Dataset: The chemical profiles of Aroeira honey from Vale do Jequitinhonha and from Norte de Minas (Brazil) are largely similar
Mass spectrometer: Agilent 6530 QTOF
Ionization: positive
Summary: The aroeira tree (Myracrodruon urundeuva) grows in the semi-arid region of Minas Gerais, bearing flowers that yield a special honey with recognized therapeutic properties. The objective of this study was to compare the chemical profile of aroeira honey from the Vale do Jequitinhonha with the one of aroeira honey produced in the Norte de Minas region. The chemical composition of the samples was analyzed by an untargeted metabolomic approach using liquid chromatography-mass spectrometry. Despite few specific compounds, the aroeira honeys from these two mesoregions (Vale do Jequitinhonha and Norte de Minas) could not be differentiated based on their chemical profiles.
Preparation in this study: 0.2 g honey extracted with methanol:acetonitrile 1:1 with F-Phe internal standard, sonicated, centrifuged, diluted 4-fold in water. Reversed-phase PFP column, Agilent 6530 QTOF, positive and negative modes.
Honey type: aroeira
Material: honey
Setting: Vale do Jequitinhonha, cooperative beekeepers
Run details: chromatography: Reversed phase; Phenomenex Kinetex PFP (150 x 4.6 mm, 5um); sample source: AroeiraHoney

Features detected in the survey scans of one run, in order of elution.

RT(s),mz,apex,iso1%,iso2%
70,302.144,2.1e3,-,-
70,165.901,1.7e3,-,-
71,167.034,3.3e3,-,-
71,133.065,1.3e3,-,-
72,203.053,3.1e3,-,-
72,273.222,1.1e3,-,-
72,331.319,1.7e3,-,-
73,240.942,1.9e3,-,-
73,111.044,2.0e3,-,-
73,127.075,1.1e3,-,-
74,544.418,1.1e3,-,-
74,338.340,1.1e3,-,-
74,127.039,2.4e3,-,-
75,116.932,1.1e3,-,-
77,122.096,3.8e3,-,-
77,279.159,2.9e3,-,-
77,273.185,2.2e3,-,-
77,109.944,2.1e3,-,-
77,371.316,2.1e3,-,-
77,123.116,1.1e3,-,-
77,302.145,4.1e3,18,-
77,122.964,1.8e3,-,-
77,125.929,1.6e3,-,-
77,213.185,1.5e3,-,-
77,113.059,1.5e3,-,-
77,107.069,1.4e3,-,-
77,315.156,1.0e3,-,-
78,109.101,2.0e3,-,-
78,255.266,1.2e3,-,-
78,121.098,1.2e3,-,-
78,179.070,2.0e3,-,-
78,129.054,1.5e3,-,-
78,105.070,1.1e3,-,-
79,114.065,1.2e3,-,-
79,124.038,1.1e3,-,-
80,353.300,1.1e3,-,-
80,110.071,1.9e3,-,-
81,419.315,2.1e3,-,-
81,141.003,1.4e3,-,-
81,449.788,1.3e3,-,-
83,250.087,2.0e3,-,-
83,244.943,1.5e3,-,-
83,341.268,1.0e3,-,-
85,101.060,1.2e3,-,-
85,130.007,1.1e3,-,-
86,109.944,2.9e3,-,-
86,122.096,2.8e3,-,-
86,104.008,2.1e3,-,-
86,135.081,1.2e3,-,-
86,297.240,1.5e3,-,-
86,329.173,1.5e3,-,-
86,151.028,1.3e3,-,-
86,255.271,1.2e3,-,-
87,179.068,2.0e3,-,-
87,213.185,1.3e3,-,-
87,271.204,1.1e3,-,-
88,315.158,1.2e3,-,-
89,353.305,1.2e3,37,-
90,134.942,1.1e3,-,-
91,140.956,2.0e3,-,-
91,381.145,3.8e3,22,-
91,244.941,1.6e3,-,-
92,132.002,1.1e3,-,-
94,149.058,2.1e3,-,-
94,137.963,1.6e3,-,-
94,198.930,1.1e3,-,-
98,441.803,1.2e3,-,-
98,110.009,1.5e3,-,-
99,152.980,1.5e3,-,-
100,129.055,1.5e3,-,-
100,112.956,1.5e3,-,-
100,116.931,1.4e3,-,-
101,250.086,1.8e3,-,-
101,138.964,3.0e3,-,-
102,109.944,2.2e3,-,-
102,125.926,1.8e3,-,-
102,122.097,3.4e3,-,-
102,140.958,2.3e3,-,-
102,122.967,2.2e3,-,-
102,134.893,1.5e3,-,-
102,123.117,1.2e3,-,-
102,331.317,1.2e3,-,-
103,121.100,1.1e3,-,-
103,232.134,2.7e3,20,-
104,105.034,1.3e3,-,-
104,113.059,1.1e3,-,-
104,255.269,1.3e3,-,-
105,315.158,1.4e3,-,-
105,111.042,1.3e3,-,-
105,151.027,1.2e3,-,-
106,241.944,2.3e3,-,-
106,193.929,1.3e3,-,-
107,393.295,1.7e3,-,-
107,331.323,1.0e3,-,-
108,118.087,2.7e3,-,-
108,116.930,1.5e3,-,-
108,353.303,1.3e3,-,-
108,329.170,1.3e3,-,-
110,198.928,1.4e3,-,-
110,441.798,1.0e3,-,-
